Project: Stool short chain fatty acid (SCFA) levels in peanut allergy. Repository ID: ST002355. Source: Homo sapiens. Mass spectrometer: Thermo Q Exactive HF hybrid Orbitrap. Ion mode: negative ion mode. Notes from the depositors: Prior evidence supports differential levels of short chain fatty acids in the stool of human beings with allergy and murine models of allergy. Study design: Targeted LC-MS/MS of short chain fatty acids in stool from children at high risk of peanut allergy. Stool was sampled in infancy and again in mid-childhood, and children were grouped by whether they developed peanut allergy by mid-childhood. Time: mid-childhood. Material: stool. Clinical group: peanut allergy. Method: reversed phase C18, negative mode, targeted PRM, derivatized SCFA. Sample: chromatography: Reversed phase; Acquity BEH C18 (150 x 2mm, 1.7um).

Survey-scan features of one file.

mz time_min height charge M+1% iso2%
174.0512 4.64 2.1e4 - - -
291.0849 4.65 3.5e4 - - -
156.0769 4.65 2.0e4 - - -
217.0495 4.65 2.0e4 - - -
186.0247 4.65 1.7e4 - - -
226.0830 4.66 4.4e4 - - -
196.0358 4.66 3.2e4 - - -
162.0413 4.66 3.1e4 - - -
222.0881 4.66 3.0e4 - - -
309.0954 4.66 2.6e4 - - -
340.1164 4.66 1.8e4 - - -
195.0406 4.66 1.5e4 - - -
317.1004 4.66 3.8e4 - - -
264.1104 4.66 3.8e4 - - -
293.1006 4.66 3.4e4 - - -
236.9291 4.66 3.3e4 - - -
269.0893 4.66 3.2e4 - - -
188.0671 4.66 2.7e4 - - -
215.0785 4.66 2.3e4 - - -
193.0361 4.66 2.3e4 - - -
333.0955 4.66 2.2e4 - - -
194.0759 4.66 2.1e4 - - -
221.0789 4.66 2.0e4 - - -
270.1111 4.66 1.9e4 - - -
151.0697 4.66 1.8e4 - - -
171.0767 4.66 1.8e4 - - -
349.1267 4.66 1.8e4 - - -
224.0786 4.67 4.4e4 - - -
241.0942 4.67 3.6e4 - - -
308.1001 4.67 3.3e4 - - -
321.0954 4.67 2.9e4 - - -
218.9455 4.67 2.9e4 - - -
316.1164 4.67 2.8e4 - - -
306.0846 4.67 2.8e4 - - -
331.1162 4.67 2.7e4 - - -
268.0689 4.67 2.6e4 - - -
315.1214 4.67 2.3e4 - - -
347.1110 4.67 2.2e4 - - -
187.0386 4.67 2.1e4 - - -
163.0271 4.67 2.1e4 - - -
231.0523 4.67 2.0e4 - - -
283.1050 4.67 1.9e4 - - -
312.0951 4.67 1.9e4 - - -
271.1051 4.67 1.8e4 - - -
241.8919 4.67 1.7e4 - - -
173.0228 4.67 1.7e4 - - -
287.0899 4.67 4.3e4 - - -
253.0579 4.67 3.8e4 - - -
307.1162 4.67 2.9e4 - - -
161.0555 4.67 2.4e4 - - -
214.0387 4.67 2.3e4 - - -
290.1008 4.67 2.0e4 - - -
255.1099 4.67 1.8e4 - - -
219.0996 4.67 1.8e4 - - -
279.0735 4.67 1.7e4 - - -
212.9826 4.67 1.7e4 - - -
301.1056 4.67 3.7e4 - - -
181.0360 4.67 2.3e4 - - -
220.1466 4.67 2.1e4 - - -
194.0929 4.67 1.9e4 - - -
227.0419 4.67 1.7e4 - - -
229.0496 4.68 3.3e4 - - -
162.0494 4.68 2.4e4 - - -
270.0999 4.68 2.2e4 - - -
318.0957 4.68 2.0e4 - - -
358.1271 4.68 1.6e4 - - -
244.0947 4.68 1.6e4 - - -
204.0520 4.68 3.9e4 - - -
174.0301 4.68 3.9e4 - - -
282.0845 4.68 3.7e4 - - -
265.0943 4.68 3.7e4 - - -
158.0562 4.68 3.6e4 - - -
261.0741 4.68 3.2e4 - - -
163.0085 4.68 2.9e4 - - -
185.0674 4.68 2.5e4 - - -
335.1111 4.68 2.4e4 - - -
150.0299 4.68 2.3e4 - - -
256.0687 4.68 2.3e4 - - -
249.0740 4.68 2.1e4 - - -
285.0840 4.68 2.1e4 - - -
297.1106 4.68 2.0e4 - - -
243.0886 4.68 1.8e4 - - -
236.0675 4.68 1.8e4 - - -
183.0768 4.68 1.7e4 - - -
330.1323 4.68 1.7e4 - - -
250.1448 4.68 1.7e4 - - -
277.0690 4.68 1.6e4 - - -
275.1263 4.68 1.4e4 - - -
257.0792 4.69 4.3e4 - - -
240.0737 4.69 3.4e4 - - -
223.0470 4.69 2.7e4 - - -
161.0555 4.69 2.6e4 - - -
268.0953 4.69 2.2e4 - - -
320.1001 4.69 2.0e4 - - -
150.9460 4.69 1.9e4 - - -
204.0410 4.69 1.7e4 - - -
204.0355 4.69 1.7e4 - - -
241.0577 4.70 3.7e4 - - -
198.0879 4.70 3.6e4 - - -
238.0831 4.70 2.5e4 - - -
171.0305 4.70 1.9e4 - - -
295.1161 4.70 1.7e4 - - -
195.0018 4.70 1.6e4 - - -
206.0758 4.70 1.6e4 - - -
206.1043 4.70 2.2e4 - - -
252.1102 4.71 2.5e4 - - -
199.0833 4.71 2.4e4 - - -
251.0897 4.71 2.3e4 - - -
154.9896 4.71 1.9e4 - - -
284.0901 4.71 1.9e4 - - -
171.0192 4.71 1.9e4 - - -
226.0579 4.72 2.1e4 - - -
248.8999 4.72 2.0e4 - - -
365.8840 4.72 1.6e4 - - -
188.9122 4.72 4.2e4 - - -
254.0895 4.72 3.9e4 - - -
328.1165 4.72 2.6e4 - - -
188.0669 4.72 2.4e4 - - -
185.9489 4.72 2.0e4 - - -
161.0555 4.73 2.5e4 - - -
203.0683 4.73 2.2e4 - - -
320.1113 4.73 2.0e4 - - -
192.0601 4.73 1.9e4 - - -
186.0435 4.73 1.7e4 - - -
238.9315 4.73 1.7e4 - - -
152.0013 4.73 1.6e4 - - -
239.1050 4.73 1.5e4 - - -
160.0144 4.73 1.8e4 - - -
316.9479 4.73 1.6e4 - - -
271.1050 4.74 1.7e4 - - -
156.0769 4.74 2.0e4 - - -
226.0467 4.75 3.5e4 - - -
281.0892 4.75 3.1e4 - - -
230.0781 4.75 2.8e4 - - -
163.0253 4.75 2.6e4 - - -
188.0823 4.75 1.7e4 - - -
153.0772 4.75 2.9e4 - - -
289.9368 4.75 2.2e4 - - -
288.9366 4.75 1.5e4 - - -
226.9272 4.75 1.5e4 - - -
238.0944 4.76 4.4e4 - - -
263.0899 4.76 4.1e4 - - -
279.0848 4.76 3.1e4 - - -
238.0579 4.76 2.9e4 - - -
332.1115 4.76 2.8e4 - - -
167.0647 4.76 2.5e4 - - -
198.9967 4.76 2.4e4 - - -
286.0947 4.76 2.1e4 - - -
279.0736 4.76 2.1e4 - - -
294.1210 4.76 1.9e4 - - -
212.9826 4.76 1.7e4 - - -
205.8667 4.76 1.7e4 - - -
205.0839 4.76 1.7e4 - - -
172.0356 4.76 1.5e4 - - -
305.1005 4.76 4.1e4 - - -
292.1053 4.76 3.9e4 - - -
276.0739 4.76 3.8e4 - - -
220.0724 4.76 3.2e4 - - -
242.0781 4.76 3.0e4 - - -
199.0733 4.76 2.9e4 - - -
175.0254 4.76 2.6e4 - - -
188.0671 4.76 2.4e4 - - -
214.0387 4.76 2.2e4 - - -
267.1100 4.76 2.2e4 - - -
197.0561 4.76 2.2e4 - - -
344.1114 4.76 2.2e4 - - -
183.0881 4.76 2.2e4 - - -
261.0994 4.76 2.0e4 - - -
254.0783 4.76 2.0e4 - - -
204.0355 4.76 1.8e4 - - -
257.9581 4.76 1.6e4 - - -
342.1320 4.76 1.6e4 - - -
176.0934 4.76 1.6e4 - - -
182.0928 4.76 1.5e4 - - -
171.9571 4.77 2.6e4 - - -
228.0987 4.77 1.7e4 - - -
365.8840 4.77 1.6e4 - - -
271.9210 4.77 1.5e4 - - -
153.0489 4.77 3.1e4 - - -
211.0388 4.77 2.8e4 - - -
330.0958 4.77 1.9e4 - - -
330.1321 4.77 1.9e4 - - -
312.0951 4.77 1.8e4 - - -
280.0688 4.78 2.4e4 - - -
294.9534 4.78 2.0e4 - - -
173.0228 4.78 1.9e4 - - -
163.0697 4.78 1.9e4 - - -
281.1005 4.79 2.2e4 - - -
235.0473 4.79 2.0e4 - - -
158.0561 4.80 3.9e4 - - -
225.0991 4.80 3.5e4 - - -
201.0891 4.80 2.7e4 - - -
283.1051 4.80 2.6e4 - - -
299.0899 4.80 2.4e4 - - -
340.1164 4.80 2.3e4 - - -
310.1060 4.80 2.3e4 - - -
237.0893 4.80 2.2e4 - - -
358.1271 4.80 2.1e4 - - -
326.1009 4.80 2.1e4 - - -
194.0929 4.80 2.0e4 - - -
